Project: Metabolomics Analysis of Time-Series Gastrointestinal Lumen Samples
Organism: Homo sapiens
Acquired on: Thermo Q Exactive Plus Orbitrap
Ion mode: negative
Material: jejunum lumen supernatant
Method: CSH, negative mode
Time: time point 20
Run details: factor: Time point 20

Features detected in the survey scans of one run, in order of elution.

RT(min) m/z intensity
12.19 341.1262 1.4e5
12.20 199.1692 2.3e5
12.20 197.0422 7.7e4
12.20 354.2639 6.6e4
12.21 391.1440 1.4e5
12.21 192.9572 1.9e5
12.21 440.2846 6.9e4
12.22 135.0344 2.8e5
12.22 213.0145 1.6e5
12.22 1118.8933 1.3e5
12.22 169.0856 7.1e4
12.22 185.1535 6.9e4
12.22 168.0288 6.3e4
12.23 140.1065 1.6e5
12.23 370.2585 1.5e5
12.23 197.0781 1.2e5
12.23 371.2356 6.7e4
12.24 181.0079 1.3e5
12.24 970.0293 1.3e5
12.24 468.9688 6.9e4
12.24 141.0090 1.9e5
12.24 212.1020 1.4e5
12.24 253.1052 6.4e4
12.25 220.0190 1.5e5
12.25 226.1438 6.7e4
12.26 140.9851 2.6e5
12.26 135.0344 2.4e5
12.26 269.2480 1.6e5
12.26 533.4046 7.6e4
12.26 620.4625 6.8e4
12.27 409.3047 9.3e4
12.27 1012.0765 7.4e4
12.28 389.2897 1.7e5
12.28 304.2108 1.6e5
12.28 171.1013 5.0e5
12.28 129.0542 2.3e5
12.28 212.9259 2.2e5
12.28 141.0088 1.9e5
12.28 203.0314 1.3e5
12.29 132.0551 1.3e5
12.29 155.0699 7.2e4
12.30 240.1049 1.3e5
12.30 433.3515 7.4e4
12.30 463.3445 7.3e4
12.31 433.3166 7.4e4
12.31 263.0119 7.0e4
12.31 212.9313 1.2e5
12.31 461.3655 7.0e4
12.31 125.0416 7.0e4
12.32 213.0209 1.5e5
12.32 1054.1211 1.4e5
12.32 215.0809 7.5e4
12.32 306.9548 7.4e4
12.33 463.0111 1.3e5
12.33 537.0150 6.9e4
12.34 129.0906 4.2e5
12.34 297.1520 4.1e5
12.34 225.1095 3.7e5
12.34 337.2352 3.4e5
12.34 372.2744 3.2e5
12.34 352.2119 2.1e5
12.34 137.0259 1.7e5
12.34 265.1471 1.4e5
12.34 425.3373 1.4e5
12.34 262.9755 7.7e4
12.34 450.3138 7.5e4
12.34 300.1256 6.3e4
12.34 274.1804 3.3e5
12.34 483.3262 2.0e5
12.34 1371.1330 1.7e5
12.34 206.1542 7.4e4
12.34 523.0000 6.7e4
12.35 235.9790 8.1e4
12.35 213.1486 6.4e4
12.35 340.9328 6.2e4
12.37 126.0908 4.3e5
12.37 137.0341 1.5e5
12.37 115.0748 1.4e5
12.37 158.1253 1.3e5
12.37 215.0808 6.4e4
12.38 297.2425 1.4e5
12.38 241.2163 1.3e5
12.38 256.2353 5.5e5
12.38 203.0314 1.3e5
12.39 121.0279 4.4e5
12.39 290.1752 2.1e5
12.39 245.9827 1.8e5
12.39 174.1121 1.7e5
12.39 354.2640 1.4e5
12.39 423.2751 1.3e5
12.39 207.1377 7.0e4
12.40 365.2660 3.1e5
12.40 144.1096 2.1e5
12.40 233.1538 1.9e5
12.40 339.1989 1.6e5
12.40 435.3298 1.3e5
12.40 236.1042 1.3e5
12.40 349.0400 7.0e4
12.40 158.0809 6.9e4
12.40 185.1536 6.4e4
